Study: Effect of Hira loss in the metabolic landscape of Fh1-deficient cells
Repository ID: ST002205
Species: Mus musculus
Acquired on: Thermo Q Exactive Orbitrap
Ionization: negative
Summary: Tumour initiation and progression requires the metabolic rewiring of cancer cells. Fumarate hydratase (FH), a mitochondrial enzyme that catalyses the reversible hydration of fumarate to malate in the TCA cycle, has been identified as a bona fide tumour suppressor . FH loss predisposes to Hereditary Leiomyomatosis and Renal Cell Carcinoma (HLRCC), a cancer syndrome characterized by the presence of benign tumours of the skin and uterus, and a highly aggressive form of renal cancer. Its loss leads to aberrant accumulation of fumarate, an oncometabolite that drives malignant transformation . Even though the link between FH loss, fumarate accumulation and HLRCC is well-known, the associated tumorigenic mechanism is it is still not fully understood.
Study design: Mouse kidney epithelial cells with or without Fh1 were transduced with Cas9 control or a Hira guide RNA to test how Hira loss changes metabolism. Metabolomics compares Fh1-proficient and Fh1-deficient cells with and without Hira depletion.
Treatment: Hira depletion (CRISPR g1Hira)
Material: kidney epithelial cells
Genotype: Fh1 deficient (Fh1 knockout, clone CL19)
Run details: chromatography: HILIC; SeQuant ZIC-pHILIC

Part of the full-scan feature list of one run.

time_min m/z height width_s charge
14.79 194.906 4.1e6 130 -
14.93 166.055 4.4e6 114 -
14.97 96.970 6.2e6 6 -
14.99 101.061 1.9e6 13 -
14.99 91.022 1.9e6 226 -
15.01 173.105 4.0e6 13 1
15.11 101.061 1.9e6 7 -
15.16 112.937 3.0e6 8 -
15.16 89.024 1.4e6 161 -
15.24 101.061 1.9e6 7 -
15.34 101.061 1.8e6 8 -
15.36 196.976 1.3e6 9 1
15.40 96.970 5.1e6 8 -
15.50 101.061 1.9e6 32 -
15.56 96.970 5.0e6 15 -
15.61 139.007 2.8e6 89 -
15.65 252.925 1.4e6 102 -
15.65 192.023 1.2e6 116 -
15.71 116.929 1.2e6 121 -
15.77 96.970 4.5e6 8 -
15.81 191.020 1.7e7 122 -
16.02 101.061 1.9e6 15 -
16.04 238.892 1.3e6 13 -
16.12 96.970 3.9e6 32 -
16.20 318.859 1.6e6 11 -
16.22 116.929 1.2e6 29 -
16.26 101.061 1.8e6 8 -
16.49 94.981 4.2e6 189 -
16.49 172.958 2.2e6 20 -
16.53 100.986 2.4e6 7 -
16.57 101.061 1.8e6 31 -
16.59 166.958 2.1e6 4 -
16.59 80.012 1.4e6 4 -
16.65 91.022 1.6e6 32 -
16.69 166.958 3.1e7 6 -
16.69 80.012 8.1e6 6 -
16.73 378.887 4.6e6 15 1
16.73 389.878 2.6e6 11 -
16.73 356.905 2.1e6 16 -
16.73 601.807 1.9e6 11 -
16.73 568.834 1.1e6 11 -
16.75 122.968 4.6e7 9 -
16.75 506.833 2.7e7 14 -
16.75 144.976 1.8e7 14 -
16.75 272.922 9.5e6 17 -
16.75 484.852 7.3e6 14 1
16.75 652.791 4.4e6 13 1
16.75 453.851 3.6e6 11 -
16.75 348.388 3.4e6 14 2
16.75 202.953 2.9e6 17 -
16.75 246.943 2.8e6 16 -
16.75 314.901 2.7e6 14 1
16.75 696.780 1.4e6 10 -
16.75 590.816 1.4e6 14 -
16.75 666.282 1.2e6 11 2
16.75 468.857 1.1e6 14 -
16.77 228.932 1.5e8 17 1
16.77 162.960 1.4e8 18 -
16.77 400.869 1.2e8 14 1
16.77 334.897 9.4e7 15 -
16.77 294.904 8.4e7 16 1
16.77 440.862 4.0e7 14 1
16.77 347.887 3.8e7 14 1
16.77 367.883 3.6e7 13 1
16.77 612.798 3.3e7 11 1
16.77 268.925 2.4e7 16 1
16.77 312.915 2.4e7 16 1
16.77 824.727 1.7e7 11 1
16.77 546.826 1.4e7 14 1
16.77 718.763 1.3e7 11 1
16.77 559.816 8.6e6 11 -
16.77 665.781 8.5e6 11 1
16.77 632.794 8.2e6 10 1
16.77 685.776 7.4e6 9 1
16.77 293.920 5.2e6 16 1
16.77 359.892 5.0e6 15 -
16.77 738.759 5.0e6 9 1
16.77 579.811 4.9e6 10 1
16.77 771.745 4.5e6 9 1
16.77 401.371 4.1e6 13 1
16.77 399.885 4.0e6 14 -
16.77 171.961 3.5e6 17 -
16.77 296.920 2.2e6 15 -
16.77 362.892 2.1e6 13 -
16.77 526.829 1.9e6 11 -
16.77 465.857 1.8e6 14 -
16.77 844.723 1.7e6 9 -
16.77 758.754 1.6e6 13 -
16.77 164.965 1.6e6 17 -
16.77 560.317 1.6e6 10 -
16.77 270.943 1.5e6 17 -
16.77 376.908 1.4e6 11 -
16.77 719.264 1.3e6 10 2
16.77 402.885 1.2e6 14 -
16.77 683.441 1.1e6 9 -
16.78 140.978 1.8e7 13 1
16.78 253.928 3.9e6 17 1
16.78 256.927 3.0e6 16 -
16.78 368.385 3.0e6 13 2
16.78 277.925 2.8e6 16 -
16.78 190.955 2.8e6 17 -
16.78 147.963 1.9e6 18 -
16.78 81.991 1.2e6 15 -
16.78 707.772 1.1e6 11 -
16.80 188.940 6.7e7 18 1
16.80 166.958 4.1e7 13 1
16.80 184.968 3.2e7 20 1
16.80 206.950 2.5e7 17 1
16.80 187.956 4.6e6 18 -
16.80 791.741 2.9e6 9 1
16.80 227.948 2.3e6 17 -
16.80 343.897 2.0e6 14 -
16.80 204.971 1.6e6 16 -
16.80 802.743 1.4e6 11 -
16.80 877.710 1.3e6 9 1
16.80 165.974 1.3e6 18 -
16.82 122.968 4.8e7 8 1
16.82 80.012 1.0e7 16 1
16.82 335.900 3.3e6 15 -
16.82 96.988 2.4e6 20 -
16.82 336.902 1.8e6 15 -
16.82 613.300 1.7e6 11 -
16.82 507.837 1.6e6 14 -
16.82 310.936 1.3e6 15 -
16.82 296.909 1.3e6 16 1
16.82 633.296 1.2e6 9 -
16.82 124.002 1.2e6 21 -
16.82 560.818 1.2e6 9 -
16.82 614.802 1.1e6 11 -
16.82 416.900 1.1e6 14 -
16.84 100.986 6.1e7 7 1
16.84 145.984 2.0e6 20 -
16.86 163.964 2.0e6 17 -
16.86 726.750 1.3e6 8 -
16.88 375.870 6.0e6 8 1
16.88 840.701 3.0e6 8 -
16.88 673.767 2.3e6 7 -
16.88 620.785 2.3e6 6 1
16.88 693.762 1.8e6 7 1
16.88 640.780 1.6e6 7 1
16.88 567.803 1.5e6 8 -
16.88 587.797 1.3e6 7 -
16.88 461.838 1.2e6 7 -
16.90 408.856 8.1e6 8 1
16.90 355.874 6.9e6 7 1
16.90 628.772 6.1e6 7 1
16.90 562.800 3.9e6 8 1
16.90 734.737 2.8e6 7 1
16.90 668.765 1.1e6 7 -
16.92 416.843 2.5e7 8 1
16.92 456.836 9.6e6 8 1
16.92 522.807 7.3e6 8 1
16.92 500.826 3.0e6 8 -
16.92 383.857 1.8e6 7 1
16.92 750.710 1.7e6 6 1
16.92 856.675 1.7e6 6 -
16.92 394.861 1.7e6 9 -
16.92 415.859 1.3e6 7 -
16.94 244.906 3.7e7 12 1
16.94 310.878 2.8e7 10 1
16.94 350.871 2.2e7 9 1
16.94 538.782 4.1e6 9 1
16.94 288.896 3.6e6 10 1
16.94 363.861 3.0e6 7 -
16.94 644.746 3.0e6 7 1
16.94 578.774 2.8e6 7 1
16.94 424.830 2.1e6 7 1
16.94 516.800 2.0e6 8 -
16.94 328.889 2.0e6 9 -
16.94 269.902 1.6e6 9 -
16.94 309.894 1.4e6 9 -
16.94 391.843 1.1e6 7 1
16.94 284.899 1.1e6 8 -
16.96 204.914 3.8e7 12 1
16.96 432.817 9.4e6 8 1
16.96 472.810 4.4e6 8 1
16.96 72.969 3.7e6 8 -
16.96 660.720 1.2e6 8 -
16.98 178.934 1.4e7 12 1
16.98 366.845 8.0e6 9 1
16.98 554.756 2.0e6 7 -
16.98 222.924 1.9e6 12 -
17.00 260.880 1.3e7 10 1
17.00 182.932 1.2e7 12 1
17.00 326.852 1.1e7 10 1
17.00 200.942 4.8e6 13 1
17.00 448.791 3.4e6 9 1
17.00 382.819 2.8e6 8 -
17.00 488.784 1.6e6 8 -
17.00 532.774 1.5e6 8 -
17.00 410.835 1.2e6 9 -
17.01 220.888 1.8e7 10 1
17.01 116.960 1.6e7 14 1
17.01 138.942 1.3e7 12 -
17.01 95.986 8.4e6 8 -
17.01 160.950 6.7e6 14 -
17.01 342.826 3.5e6 8 1
17.01 304.870 2.6e6 10 -
17.01 156.952 2.4e6 13 -
17.01 464.765 1.2e6 7 -
